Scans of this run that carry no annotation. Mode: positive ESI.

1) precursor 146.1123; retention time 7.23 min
95.0474[13%]; 97.0378[6%]; 98.0949[11%]; 103.0522[100%]; 104.0510[13%]; 105.0303[11%]; 105.0446[12%]; 109.0144[18%]; 114.9094[6%]; 116.0485[19%]; 118.0642[22%]; 119.0653[12%]; 120.0755[7%]; 121.0277[9%]; 122.0991[14%]; 129.0650[8%]; 131.0463[10%]; 134.9213[9%]; 136.0885[10%]; 140.0706[9%]

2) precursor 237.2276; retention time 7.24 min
104.0483[33%]; 105.0326[26%]; 109.0752[19%]; 115.0538[10%]; 128.0483[4%]; 140.0484[19%]; 142.0647[8%]; 151.1222[18%]; 152.1306[22%]; 167.0592[6%]; 168.0690[8%]; 169.0757[100%]; 170.0606[4%]; 170.0795[6%]; 179.1540[8%]; 193.1700[4%]; 194.0519[4%]; 194.1765[7%]; 195.0554[17%]; 197.0711[9%]; 209.0740[4%]; 234.0924[7%]

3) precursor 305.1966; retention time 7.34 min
117.0689[14%]; 144.0802[7%]; 146.1169[100%]; 147.1199[5%]; 170.1539[14%]; 171.0912[3%]; 183.0919[6%]; 184.0994[3%]; 198.1487[9%]; 227.1546[10%]; 230.1751[10%]; 262.1465[11%]; 263.1495[3%]; 305.2008[74%]

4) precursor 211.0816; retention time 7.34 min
98.0585[45%]; 99.0639[10%]; 114.0910[15%]; 115.0538[46%]; 128.0621[19%]; 129.0703[11%]; 134.0600[13%]; 138.1264[15%]; 140.0489[14%]; 141.0709[13%]; 142.0647[13%]; 146.1169[13%]; 153.0633[10%]; 154.0725[36%]; 155.1526[10%]; 167.0606[29%]; 168.0679[21%]; 169.0755[100%]; 170.0769[13%]; 184.1114[10%]; 192.0671[25%]; 193.0765[94%]

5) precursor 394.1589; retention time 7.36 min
118.0649[28%]; 120.0799[100%]; 146.1161[23%]; 149.0233[25%]; 176.0529[28%]; 205.1329[40%]; 208.0991[23%]; 215.0375[46%]; 215.1139[29%]; 231.1501[34%]; 233.0488[25%]; 266.1174[33%]; 268.1224[23%]; 277.1527[55%]; 288.1364[28%]; 308.1268[23%]; 333.1969[30%]; 344.1731[24%]; 350.1758[25%]; 351.1787[23%]; 378.2542[35%]; 391.1320[27%]

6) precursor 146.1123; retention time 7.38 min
95.0478[14%]; 103.0535[100%]; 104.0560[28%]; 105.0643[18%]; 106.0653[22%]; 113.0431[22%]; 115.0548[14%]; 116.0476[17%]; 116.9056[7%]; 117.0570[25%]; 118.0644[23%]; 118.9660[18%]; 119.0581[8%]; 128.0617[13%]; 130.0399[11%]; 130.0646[13%]; 131.0485[25%]; 133.0552[13%]; 137.1764[9%]; 139.0528[15%]; 142.0599[15%]; 143.1162[12%]

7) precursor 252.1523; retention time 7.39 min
95.0466[3%]; 103.0527[18%]; 104.0484[5%]; 105.0339[6%]; 107.0477[8%]; 119.0481[19%]; 119.0720[4%]; 120.0509[7%]; 120.0800[100%]; 121.0652[5%]; 121.0822[6%]; 122.0945[4%]; 123.0885[3%]; 124.0736[4%]; 128.0611[3%]; 132.1004[9%]; 157.0672[4%]; 176.1065[9%]; 180.1019[3%]; 192.1382[5%]; 208.0987[6%]; 252.1561[23%]

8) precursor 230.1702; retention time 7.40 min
115.0533[8%]; 128.0614[10%]; 129.0693[27%]; 130.0682[3%]; 141.0693[17%]; 143.0727[3%]; 146.1169[96%]; 147.1204[7%]; 155.0710[3%]; 156.0807[28%]; 157.0843[4%]; 168.0812[4%]; 170.0596[4%]; 170.0968[8%]; 182.0967[4%]; 184.0757[29%]; 184.1123[39%]; 185.0783[3%]; 185.1160[6%]; 212.1072[100%]; 213.1103[15%]; 228.1018[6%]

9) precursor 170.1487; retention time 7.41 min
102.0453[4%]; 103.0544[2%]; 107.0478[3%]; 115.0535[8%]; 127.0533[13%]; 128.0612[100%]; 129.0692[29%]; 145.0646[4%]; 155.0601[15%]; 157.0659[7%]

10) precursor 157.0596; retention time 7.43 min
96.0815[3%]; 100.9792[3%]; 100.9921[3%]; 102.0462[5%]; 102.0894[2%]; 103.0532[3%]; 106.9904[8%]; 110.0841[2%]; 112.0742[3%]; 115.0544[4%]; 116.9792[2%]; 117.9441[3%]; 118.0789[3%]; 119.0600[2%]; 126.0465[7%]; 127.0532[18%]; 128.0609[100%]; 129.0669[6%]; 143.0721[2%]; 144.0451[2%]; 145.0629[3%]; 155.0604[33%]

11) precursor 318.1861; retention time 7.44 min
103.0533[8%]; 117.0699[3%]; 118.0641[100%]; 119.0671[6%]; 120.0798[32%]; 121.0844[4%]; 123.1159[9%]; 134.0461[3%]; 134.0955[15%]; 164.0706[91%]; 165.0735[7%]; 228.0805[3%]; 230.0975[4%]; 232.1322[5%]; 238.1400[3%]; 247.0545[2%]; 274.2162[7%]

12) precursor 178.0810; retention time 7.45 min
95.0468[5%]; 101.0016[6%]; 102.0453[9%]; 103.0529[82%]; 108.0800[7%]; 115.0524[25%]; 117.0694[23%]; 118.0648[23%]; 120.0799[100%]; 121.0637[9%]; 121.0840[7%]; 127.0527[12%]; 128.0612[58%]; 129.0448[4%]; 129.0679[25%]; 130.0722[3%]; 131.0831[6%]; 135.0935[5%]; 136.1118[5%]; 155.0610[14%]; 157.0647[10%]; 164.1060[4%]

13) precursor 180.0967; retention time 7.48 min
103.0531[70%]; 104.0561[5%]; 105.0442[7%]; 118.0660[4%]; 119.0718[2%]; 120.0800[100%]; 121.0643[6%]; 121.0839[12%]

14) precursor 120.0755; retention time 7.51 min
95.0462[17%]; 99.9508[9%]; 101.0380[15%]; 102.0452[22%]; 102.0645[6%]; 102.9597[4%]; 103.0535[100%]; 104.0589[10%]; 105.0438[18%]; 106.0463[7%]; 108.0873[6%]; 117.0575[9%]; 118.0644[4%]

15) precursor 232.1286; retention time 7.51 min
103.0530[19%]; 105.0328[8%]; 115.0534[39%]; 116.0562[9%]; 120.0800[68%]; 127.0531[8%]; 128.0610[17%]; 129.0691[22%]; 130.0650[16%]; 144.0807[24%]; 146.1170[33%]; 155.0592[15%]; 155.0849[8%]; 165.0699[8%]; 167.0736[29%]; 168.0789[9%]; 172.1118[15%]; 182.0961[14%]; 200.0708[10%]; 210.0912[12%]; 228.1020[100%]; 229.1055[30%]

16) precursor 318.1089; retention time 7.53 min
103.0528[10%]; 112.0738[21%]; 118.0645[40%]; 120.0802[100%]; 126.0358[14%]; 130.0646[11%]; 144.0437[13%]; 164.0704[33%]; 203.0844[15%]; 217.0403[9%]; 228.0791[30%]; 232.1333[34%]; 238.1421[17%]; 242.0838[37%]; 260.0961[17%]; 267.1212[8%]; 270.0836[18%]; 271.0919[20%]; 274.0874[9%]; 283.1343[18%]; 285.1075[13%]; 316.1636[9%]

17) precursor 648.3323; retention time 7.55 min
120.0798[10%]; 155.0815[8%]; 180.1005[6%]; 183.1487[15%]; 209.1634[6%]; 211.1443[5%]; 217.1340[8%]; 229.1548[100%]; 230.1582[10%]; 281.1496[15%]; 297.1337[12%]; 309.1450[15%]; 325.1335[7%]; 326.2067[11%]; 381.1777[5%]; 383.1928[62%]; 383.2256[6%]; 384.1970[15%]; 415.1620[13%]; 422.2297[11%]; 600.3757[16%]; 601.3763[9%]

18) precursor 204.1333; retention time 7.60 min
98.0574[24%]; 103.0529[65%]; 106.0632[40%]; 117.0558[39%]; 119.0464[24%]; 120.0813[100%]; 121.0076[22%]; 124.0367[23%]; 128.1089[30%]; 131.0350[23%]; 136.0196[25%]; 141.0683[21%]; 143.0854[27%]; 149.0032[22%]; 149.1066[21%]; 157.0409[22%]; 160.0191[26%]; 160.0424[23%]; 176.0551[35%]; 178.0759[35%]; 188.0552[21%]; 193.0568[25%]

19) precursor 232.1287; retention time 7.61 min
103.0531[4%]; 106.0622[4%]; 107.0718[7%]; 115.0531[7%]; 120.0798[35%]; 128.0603[5%]; 129.0700[10%]; 130.0674[4%]; 134.0954[3%]; 141.0713[4%]; 143.0726[5%]; 144.0807[5%]; 146.1167[100%]; 147.1194[7%]; 149.1216[9%]; 154.0746[4%]; 156.0813[6%]; 167.0728[4%]; 181.0954[5%]; 185.1166[5%]; 212.1085[6%]; 228.1044[9%]

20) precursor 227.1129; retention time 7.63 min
115.0536[9%]; 117.0677[8%]; 127.0536[11%]; 128.0618[12%]; 129.0692[15%]; 140.0479[12%]; 141.0688[7%]; 143.0716[8%]; 144.0799[11%]; 146.1171[100%]; 147.1205[9%]; 154.0652[21%]; 155.0620[9%]; 156.0795[15%]; 167.0724[9%]; 171.0915[17%]; 181.0955[7%]; 182.0962[48%]; 183.1006[8%]; 199.0858[9%]; 199.1234[9%]; 212.1068[9%]

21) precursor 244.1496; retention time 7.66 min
97.0264[10%]; 97.0634[14%]; 100.0753[16%]; 101.0585[20%]; 103.0533[7%]; 104.0491[9%]; 110.0582[11%]; 115.0527[7%]; 115.0751[20%]; 118.0645[7%]; 119.0486[47%]; 120.0794[14%]; 125.0582[11%]; 128.0702[100%]; 141.0698[6%]; 142.0851[25%]; 143.0697[58%]; 155.0934[10%]; 157.0852[11%]; 170.1172[22%]; 184.1332[8%]; 212.1298[7%]

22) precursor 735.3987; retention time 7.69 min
199.1428[3%]; 213.1245[3%]; 217.1347[4%]; 229.1550[17%]; 230.1592[3%]; 233.0734[8%]; 261.0695[21%]; 262.0717[4%]; 341.2175[4%]; 358.1218[3%]; 360.1931[4%]; 383.1911[5%]; 427.2551[4%]; 477.1939[5%]; 478.2012[2%]; 479.2618[5%]; 480.2638[3%]; 505.1900[3%]; 622.3199[22%]; 622.3907[3%]; 623.3248[6%]; 735.4023[100%]

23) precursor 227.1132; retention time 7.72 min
115.0535[18%]; 117.0684[9%]; 127.0536[27%]; 129.0700[14%]; 130.0645[12%]; 140.0485[9%]; 141.0693[9%]; 143.0729[15%]; 144.0801[29%]; 146.1168[27%]; 154.0645[37%]; 155.0611[15%]; 155.0838[8%]; 156.0794[9%]; 171.0919[34%]; 172.0761[14%]; 181.0744[7%]; 182.0963[100%]; 183.0995[14%]; 186.1272[10%]; 199.0870[27%]; 199.1232[7%]

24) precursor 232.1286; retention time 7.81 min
95.0590[18%]; 105.0318[11%]; 112.0754[7%]; 115.0553[9%]; 116.0484[13%]; 116.0611[7%]; 116.9670[12%]; 117.0691[11%]; 120.0822[12%]; 130.0645[13%]; 134.9786[12%]; 141.0704[9%]; 144.0437[7%]; 144.0811[16%]; 146.1170[100%]; 147.1203[17%]; 156.0918[10%]; 172.0763[11%]; 181.0969[9%]; 186.1264[8%]; 203.0860[10%]; 214.0834[9%]

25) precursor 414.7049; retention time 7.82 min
147.1106[4%]; 149.0228[7%]; 204.1393[7%]; 215.1191[5%]; 231.1836[11%]; 270.0795[4%]; 274.1212[4%]; 283.1331[100%]; 284.1396[8%]; 285.1333[3%]; 288.0918[3%]; 292.1386[85%]; 293.1423[6%]; 294.1400[3%]; 301.1437[10%]; 302.1055[5%]; 302.2009[4%]; 320.1194[4%]; 393.2559[11%]; 411.2655[32%]; 412.2581[81%]; 414.7106[9%]

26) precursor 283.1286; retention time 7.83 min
115.0535[11%]; 116.0485[62%]; 118.0639[11%]; 128.0488[11%]; 128.0691[12%]; 143.0592[10%]; 144.0439[70%]; 145.0756[47%]; 171.0558[42%]; 189.0656[36%]; 190.0767[14%]; 191.0857[74%]; 192.0930[88%]; 193.0979[18%]; 202.0776[21%]; 203.0857[27%]; 204.0912[22%]; 205.1008[16%]; 219.0821[22%]; 220.0882[100%]; 221.0910[19%]; 235.1110[13%]

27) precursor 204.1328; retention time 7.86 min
97.9673[58%]; 97.9904[21%]; 100.0748[23%]; 103.0034[35%]; 104.0404[20%]; 116.9726[25%]; 120.0805[26%]; 123.0026[44%]; 128.0585[20%]; 135.0280[20%]; 136.0722[21%]; 144.0790[23%]; 146.0816[35%]; 164.0578[21%]; 166.0699[20%]; 176.0945[22%]; 177.1023[100%]; 177.1422[27%]; 179.0643[71%]; 179.1181[25%]; 189.0665[26%]; 202.0793[24%]

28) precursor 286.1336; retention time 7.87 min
95.0837[4%]; 105.0699[4%]; 109.1000[5%]; 116.0489[81%]; 117.0702[4%]; 118.0646[21%]; 120.0799[5%]; 143.0603[13%]; 144.0441[83%]; 145.0494[8%]; 145.0760[85%]; 146.0782[4%]; 171.0550[100%]; 172.0591[7%]; 183.1525[4%]; 189.0656[39%]; 190.0700[4%]; 191.0849[4%]; 207.1512[5%]; 211.1431[7%]; 221.0908[11%]; 241.1351[5%]

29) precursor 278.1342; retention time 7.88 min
100.0746[20%]; 101.0584[13%]; 105.0325[12%]; 115.0541[14%]; 115.0745[21%]; 128.0698[100%]; 129.0705[8%]; 130.0647[22%]; 143.0701[32%]; 144.0793[9%]; 172.1123[30%]; 190.0785[11%]; 191.0851[52%]; 192.0934[88%]; 202.0796[12%]; 203.0854[24%]; 203.1169[9%]; 204.0949[18%]; 205.1008[17%]; 220.0879[87%]; 221.0916[21%]; 233.1641[9%]

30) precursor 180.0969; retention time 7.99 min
97.9654[2%]; 101.0021[3%]; 103.0534[59%]; 104.0567[5%]; 105.0447[3%]; 108.0789[6%]; 109.0265[3%]; 109.0787[3%]; 111.0521[2%]; 115.0521[5%]; 118.0639[12%]; 120.0800[100%]; 121.0275[16%]; 121.0417[5%]; 121.0645[8%]; 121.0852[8%]; 122.0935[4%]; 136.1119[4%]; 137.0681[3%]; 149.0231[18%]; 149.0795[2%]; 150.0293[2%]

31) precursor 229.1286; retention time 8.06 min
115.0531[57%]; 117.0696[15%]; 118.0643[22%]; 128.0603[21%]; 129.0692[42%]; 141.0694[34%]; 142.0757[43%]; 143.0849[15%]; 144.0805[31%]; 146.1176[77%]; 154.0635[16%]; 155.0513[17%]; 157.0985[16%]; 168.0807[34%]; 169.0666[17%]; 169.0882[31%]; 182.0597[32%]; 184.1117[34%]; 187.0864[100%]; 196.0759[24%]; 214.1097[27%]; 215.0932[46%]

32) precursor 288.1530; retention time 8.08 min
95.0858[32%]; 120.0433[82%]; 121.0866[26%]; 142.0656[23%]; 143.0584[34%]; 144.0446[58%]; 146.1158[41%]; 149.0189[26%]; 172.0224[23%]; 183.1055[25%]; 194.1188[23%]; 200.1451[25%]; 211.1449[58%]; 214.1598[26%]; 218.0984[53%]; 228.2327[26%]; 243.0907[41%]; 253.0410[77%]; 254.0497[63%]; 269.0758[100%]; 284.2375[37%]; 285.1969[25%]

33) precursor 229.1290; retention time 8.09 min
105.0324[20%]; 106.0635[17%]; 115.0532[37%]; 117.0565[17%]; 118.0638[58%]; 129.0687[28%]; 141.0712[22%]; 142.0760[21%]; 144.0807[24%]; 146.1168[100%]; 154.0649[25%]; 155.0610[17%]; 156.0798[16%]; 159.0916[15%]; 168.0814[25%]; 168.1380[24%]; 169.0859[19%]; 182.0593[24%]; 184.1127[39%]; 186.0789[17%]; 187.0868[67%]; 215.0926[17%]

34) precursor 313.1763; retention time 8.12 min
95.0832[13%]; 105.0316[12%]; 116.0481[13%]; 117.0683[12%]; 120.0791[50%]; 121.0636[31%]; 128.0725[18%]; 132.0800[43%]; 142.0633[12%]; 146.1164[25%]; 151.0836[16%]; 163.1005[13%]; 191.0858[17%]; 192.0930[15%]; 194.0812[13%]; 218.0954[22%]; 236.1058[21%]; 238.1406[30%]; 264.1033[17%]; 270.1017[12%]; 290.1642[48%]; 313.1790[100%]

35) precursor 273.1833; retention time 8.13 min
95.0853[18%]; 97.0618[24%]; 97.1002[26%]; 105.0310[27%]; 107.0097[23%]; 111.1206[22%]; 118.0641[24%]; 121.0642[25%]; 121.1004[20%]; 138.0535[18%]; 150.0910[47%]; 154.0321[33%]; 154.0739[26%]; 164.1065[49%]; 165.1106[46%]; 167.0768[24%]; 176.1068[33%]; 183.0957[19%]; 193.1347[100%]; 194.1357[29%]; 197.1285[40%]; 239.1189[35%]

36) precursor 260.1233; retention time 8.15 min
115.0528[6%]; 120.0800[10%]; 122.0594[3%]; 129.0685[6%]; 130.0647[4%]; 144.0801[8%]; 155.0851[2%]; 156.0803[3%]; 172.0757[3%]; 172.1116[11%]; 182.0597[2%]; 182.0964[3%]; 184.1127[3%]; 200.0704[9%]; 200.1072[6%]; 201.0770[3%]; 210.0920[5%]; 212.1064[11%]; 213.1102[3%]; 228.1018[100%]; 229.1076[27%]; 230.1118[3%]

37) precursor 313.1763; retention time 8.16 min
96.0801[35%]; 105.0316[87%]; 111.0459[26%]; 117.0710[38%]; 128.0697[100%]; 130.0646[26%]; 132.0805[36%]; 133.0503[35%]; 136.0766[27%]; 153.0684[25%]; 174.1273[25%]; 182.0979[26%]; 199.0718[42%]; 207.0931[32%]; 227.0715[40%]; 236.1215[66%]; 241.1221[29%]; 249.1389[25%]; 269.1095[32%]; 278.1139[28%]; 302.0295[26%]; 311.1734[39%]

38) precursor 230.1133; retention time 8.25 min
103.0535[15%]; 105.0321[22%]; 115.0531[19%]; 117.0568[21%]; 118.0640[86%]; 120.0788[19%]; 128.0508[9%]; 129.0683[17%]; 129.0916[10%]; 130.0664[10%]; 141.0687[9%]; 142.0775[12%]; 146.1170[100%]; 153.0695[10%]; 154.1196[9%]; 156.0819[15%]; 157.1020[14%]; 171.0925[10%]; 181.0981[9%]; 184.1125[30%]; 199.0870[46%]; 200.0932[39%]

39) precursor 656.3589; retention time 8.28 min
116.0695[10%]; 174.1272[8%]; 183.1492[6%]; 211.1446[8%]; 213.1232[100%]; 214.1264[12%]; 218.1172[7%]; 229.1549[3%]; 273.1963[11%]; 274.1988[3%]; 301.1909[8%]; 312.1910[4%]; 317.1868[2%]; 326.2081[5%]; 331.2033[2%]; 345.1804[3%]; 400.2578[4%]

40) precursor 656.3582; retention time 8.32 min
116.0696[9%]; 174.1277[9%]; 183.1489[5%]; 211.1439[8%]; 213.1231[100%]; 214.1262[11%]; 218.1175[4%]; 273.1963[11%]; 301.1908[12%]; 302.1949[2%]; 312.1920[4%]; 317.1848[3%]; 326.2069[5%]; 345.1809[3%]; 400.2591[3%]

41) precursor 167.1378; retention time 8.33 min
95.0635[28%]; 95.0847[100%]; 97.0751[36%]; 101.0070[33%]; 104.0481[42%]; 104.9931[53%]; 105.0435[57%]; 105.0689[75%]; 107.0835[37%]; 107.9803[29%]; 109.0748[45%]; 111.0714[27%]; 113.0145[28%]; 118.0650[54%]; 120.0823[66%]; 120.9866[34%]; 121.0741[82%]; 124.0738[40%]; 124.0984[29%]; 133.0622[28%]; 151.0856[45%]; 165.0940[35%]

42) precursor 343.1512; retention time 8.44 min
120.0802[3%]; 128.0693[26%]; 134.9540[4%]; 148.0499[9%]; 181.0756[3%]; 196.0856[3%]; 198.1011[4%]; 223.0767[5%]; 224.0783[4%]; 237.1127[8%]; 237.1481[3%]; 244.1097[2%]; 249.0548[2%]; 250.0622[4%]; 251.0698[4%]; 265.1087[14%]; 266.1178[5%]; 293.1161[9%]; 294.1198[9%]; 295.1232[2%]; 299.1229[3%]; 343.1557[100%]

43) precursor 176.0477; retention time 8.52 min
115.0535[3%]; 116.0490[6%]; 117.0567[12%]; 128.0490[3%]; 129.0565[2%]; 130.0639[2%]; 133.0105[3%]; 142.0648[2%]; 143.0717[12%]; 160.0216[100%]; 161.0285[26%]; 162.0174[4%]

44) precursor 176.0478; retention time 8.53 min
115.0541[2%]; 116.0486[5%]; 117.0564[13%]; 130.0642[3%]; 133.0101[4%]; 143.0723[18%]; 160.0215[100%]; 161.0284[31%]; 162.0188[5%]

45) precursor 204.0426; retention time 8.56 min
102.0457[4%]; 117.0569[15%]; 128.0488[6%]; 129.0567[17%]; 130.0636[5%]; 142.0636[3%]; 143.0724[32%]; 144.0761[3%]; 160.0215[100%]; 161.0286[53%]; 162.0293[5%]; 163.0251[2%]; 176.0526[80%]; 177.0558[8%]; 178.0489[2%]

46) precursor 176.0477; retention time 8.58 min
115.0545[2%]; 116.0499[3%]; 117.0556[13%]; 128.0485[2%]; 130.0653[3%]; 133.0112[3%]; 143.0724[18%]; 144.0753[2%]; 160.0215[100%]; 161.0283[32%]; 162.0180[4%]

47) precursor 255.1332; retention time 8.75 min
103.0527[24%]; 105.0691[9%]; 107.0480[100%]; 108.0507[9%]; 115.0531[8%]; 117.0686[11%]; 121.0283[10%]; 123.0434[10%]; 128.0623[8%]; 129.0694[9%]; 135.0438[75%]; 151.0536[10%]; 152.0619[55%]; 153.0670[11%]; 165.0699[50%]; 166.0768[26%]; 167.0848[41%]; 176.0621[12%]; 177.0702[26%]; 195.0797[24%]; 213.0911[75%]; 214.0942[12%]

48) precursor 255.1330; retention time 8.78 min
103.0533[16%]; 107.0481[78%]; 108.0518[5%]; 109.0272[6%]; 117.0322[5%]; 121.0276[8%]; 123.0434[9%]; 128.0614[6%]; 129.0690[5%]; 135.0434[84%]; 136.0470[6%]; 141.0690[5%]; 152.0616[39%]; 153.0659[6%]; 165.0698[32%]; 166.0767[15%]; 167.0853[34%]; 176.0622[9%]; 177.0695[23%]; 195.0805[21%]; 213.0909[100%]; 214.0943[13%]

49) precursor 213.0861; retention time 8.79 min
98.0594[8%]; 103.0535[22%]; 104.0597[8%]; 107.0482[100%]; 108.0526[6%]; 109.0282[8%]; 115.0533[15%]; 121.0276[7%]; 128.0610[17%]; 129.0688[7%]; 135.0437[36%]; 141.0686[6%]; 151.0528[10%]; 152.0615[43%]; 153.0662[9%]; 165.0697[65%]; 166.0760[19%]; 167.0853[15%]; 176.0627[12%]; 177.0698[15%]; 194.0723[9%]; 195.0793[5%]

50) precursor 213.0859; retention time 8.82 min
98.0590[10%]; 103.0533[29%]; 107.0480[100%]; 108.0512[11%]; 115.0531[9%]; 121.0287[7%]; 128.0627[14%]; 129.0694[7%]; 135.0437[53%]; 138.1270[8%]; 141.0692[14%]; 142.0753[6%]; 143.0857[6%]; 151.0537[7%]; 152.0614[65%]; 165.0703[53%]; 166.0778[22%]; 167.0854[14%]; 176.0622[12%]; 177.0697[15%]; 194.0718[8%]; 195.0799[10%]

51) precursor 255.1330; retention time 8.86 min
103.0533[19%]; 107.0480[83%]; 108.0511[6%]; 117.0323[6%]; 121.0274[8%]; 123.0437[10%]; 128.0611[5%]; 129.0685[5%]; 135.0435[93%]; 136.0463[8%]; 141.0691[6%]; 152.0618[39%]; 165.0700[31%]; 166.0770[12%]; 167.0850[31%]; 168.0891[5%]; 176.0624[8%]; 177.0696[22%]; 195.0801[22%]; 212.0830[6%]; 213.0909[100%]; 214.0935[13%]

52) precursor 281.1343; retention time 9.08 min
103.0532[5%]; 105.0330[5%]; 107.0840[22%]; 111.0412[3%]; 115.0517[4%]; 134.0586[4%]; 135.0809[9%]; 142.0403[5%]; 190.0796[6%]; 191.0853[53%]; 192.0932[100%]; 193.0966[10%]; 194.0986[5%]; 202.0776[9%]; 203.0845[24%]; 204.0918[11%]; 205.1017[15%]; 219.0818[13%]; 220.0884[82%]; 221.0918[17%]; 234.1011[4%]; 235.1115[8%]

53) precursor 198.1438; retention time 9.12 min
98.0589[100%]; 100.0753[19%]; 105.0690[17%]; 108.0791[35%]; 112.0248[15%]; 124.1112[36%]; 136.0762[17%]; 140.0699[14%]; 150.1289[26%]; 151.0619[14%]; 151.0959[14%]; 153.0662[16%]; 154.0733[39%]; 164.1069[14%]; 165.1116[18%]; 167.1531[19%]; 168.1387[14%]; 169.1324[26%]; 178.1214[18%]; 194.1191[16%]; 196.1339[21%]; 198.1453[24%]

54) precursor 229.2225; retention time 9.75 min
105.0334[19%]; 120.0796[78%]; 121.0824[11%]; 125.0696[33%]; 126.9653[12%]; 128.0569[14%]; 128.0698[11%]; 136.0734[11%]; 140.0323[11%]; 143.0861[12%]; 146.1174[46%]; 153.1005[12%]; 172.2056[100%]; 173.2062[13%]; 181.0973[15%]; 182.0804[30%]; 183.0839[13%]; 184.1109[19%]; 185.1117[11%]; 194.1335[11%]; 203.0849[12%]; 227.2668[11%]

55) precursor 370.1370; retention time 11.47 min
110.0599[43%]; 129.0563[42%]; 143.1171[99%]; 147.1142[38%]; 150.9726[39%]; 152.9519[37%]; 158.9631[38%]; 171.1121[38%]; 175.0338[100%]; 185.1652[47%]; 195.0614[46%]; 197.9739[39%]; 212.0513[33%]; 228.0430[36%]; 260.1971[36%]; 262.1250[32%]; 282.1813[43%]; 283.2668[37%]; 294.9516[33%]; 320.1473[38%]; 359.2623[37%]; 367.1374[83%]

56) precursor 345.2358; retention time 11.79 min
113.0684[10%]; 144.0528[12%]; 145.0710[16%]; 175.0348[10%]; 236.1064[9%]; 237.1113[14%]; 246.1292[13%]; 250.1209[15%]; 264.1025[10%]; 272.1258[11%]; 273.8035[12%]; 278.1180[14%]; 292.1337[19%]; 305.1049[25%]; 320.1285[100%]; 320.1652[11%]; 321.1319[40%]; 321.1715[13%]; 341.2662[55%]; 342.2698[26%]; 343.2772[24%]; 345.2407[57%]

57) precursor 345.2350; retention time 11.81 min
147.0276[6%]; 168.0655[8%]; 236.1061[12%]; 237.1046[7%]; 246.1241[6%]; 247.1296[13%]; 248.0980[7%]; 274.1220[7%]; 287.0933[7%]; 292.1334[7%]; 298.1361[6%]; 305.1031[27%]; 307.1325[7%]; 320.1295[100%]; 321.1309[9%]; 321.1700[8%]; 333.1338[8%]; 338.0580[6%]; 341.2657[26%]; 342.2715[23%]; 343.1340[10%]; 345.2386[23%]

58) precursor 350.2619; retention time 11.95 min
140.0681[7%]; 193.1185[3%]; 210.0892[4%]; 213.0901[4%]; 220.0889[3%]; 229.1539[4%]; 236.1071[10%]; 239.1068[3%]; 246.1264[4%]; 272.1291[5%]; 274.1260[9%]; 277.1116[4%]; 278.1134[4%]; 303.1247[3%]; 304.1258[4%]; 305.1064[9%]; 320.1275[35%]; 320.1664[4%]; 321.1299[13%]; 321.1660[4%]; 348.1622[31%]; 350.2663[100%]

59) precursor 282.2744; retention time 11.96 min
97.1002[5%]; 100.0737[5%]; 105.0331[7%]; 107.0838[6%]; 121.0985[9%]; 140.9697[5%]; 142.0399[6%]; 178.0781[5%]; 180.0808[28%]; 190.0873[10%]; 191.0853[35%]; 192.0931[100%]; 193.0998[13%]; 201.0462[6%]; 202.0774[19%]; 203.0864[18%]; 205.0995[21%]; 206.1056[5%]; 220.0883[90%]; 221.0931[16%]; 235.1126[13%]; 266.1794[5%]

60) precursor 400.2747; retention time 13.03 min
95.0828[1%]; 113.0958[1%]; 118.0858[16%]; 119.0869[1%]; 131.0051[1%]; 143.1185[1%]; 146.0297[1%]; 149.0218[1%]; 162.0488[2%]; 185.0792[2%]; 260.1435[1%]; 297.1562[1%]; 327.1938[1%]; 340.2418[1%]; 348.8185[1%]; 356.3116[2%]; 357.3203[1%]; 377.6806[1%]; 390.2226[1%]; 394.2588[1%]; 398.2441[1%]; 400.2793[100%]

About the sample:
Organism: Photorhabdus or Xenorhabdus
Mass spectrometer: impact
Study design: A screen of 114 Photorhabdus and Xenorhabdus strains from Thailand, each extracted with methanol after growth in two different media. The aim is to profile the secondary metabolites of the strains.
Preparation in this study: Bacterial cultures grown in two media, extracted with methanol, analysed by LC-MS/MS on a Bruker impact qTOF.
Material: bacterial culture extract
Extract: methanol
Method: Bruker impact qTOF LC-MS/MS
Study: PhotoXeno Thai screen
